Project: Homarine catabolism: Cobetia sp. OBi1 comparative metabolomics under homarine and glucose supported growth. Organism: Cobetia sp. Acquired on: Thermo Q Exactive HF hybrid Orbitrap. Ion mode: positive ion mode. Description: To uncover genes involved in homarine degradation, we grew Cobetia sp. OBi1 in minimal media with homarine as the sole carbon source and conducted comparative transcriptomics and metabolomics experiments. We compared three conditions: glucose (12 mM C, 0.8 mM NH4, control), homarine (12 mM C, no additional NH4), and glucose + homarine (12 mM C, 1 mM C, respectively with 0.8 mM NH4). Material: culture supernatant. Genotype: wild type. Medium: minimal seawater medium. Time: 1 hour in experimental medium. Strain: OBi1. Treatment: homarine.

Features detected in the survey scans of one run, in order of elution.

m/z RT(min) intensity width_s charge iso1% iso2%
316.189 11.61 3.4e4 14 - - -
393.957 11.61 2.7e4 22 - - -
201.018 11.61 1.9e4 28 - - -
162.076 11.64 2.6e4 13 - - -
474.894 11.64 2.6e4 55 - - -
317.942 11.67 1.9e4 36 - - -
118.087 11.68 1.7e5 164 - - -
259.951 11.68 4.2e4 59 - - -
134.045 11.70 9.5e4 14 - - -
300.977 11.70 6.7e4 63 - - -
317.056 11.70 6.2e4 10 - - -
230.140 11.70 1.9e4 17 - - -
259.009 11.71 3.8e4 59 - - -
318.975 11.71 2.3e4 43 - - -
227.355 11.71 1.9e4 15 - - -
140.107 11.73 1.9e4 49 - - -
140.037 11.73 1.9e4 12 - - -
396.395 11.74 5.7e4 281 - - -
469.939 11.74 2.6e4 62 - - -
199.984 11.74 1.9e4 23 - - -
357.099 11.74 1.9e4 32 - - -
100.076 11.76 2.1e5 32 - - -
71.061 11.78 1.5e5 248 - - -
126.078 11.78 2.0e4 28 - - -
277.961 11.79 2.1e4 29 - - -
198.950 11.81 2.6e4 33 - - -
299.943 11.81 2.4e4 76 - - -
135.077 11.81 1.9e4 14 - - -
75.101 11.82 1.4e5 9 - - -
391.961 11.82 4.9e4 69 - - -
352.909 11.82 3.1e4 8 - - -
442.936 11.82 2.8e4 28 - - -
258.917 11.82 1.9e4 56 - - -
152.082 11.84 2.4e4 22 - - -
114.055 11.84 2.1e4 37 - - -
159.077 11.85 1.9e5 14 1 8 -
143.040 11.85 5.1e4 210 - - -
294.973 11.85 2.0e4 25 - - -
120.066 11.87 2.7e4 17 - - -
233.077 11.87 2.2e4 10 - - -
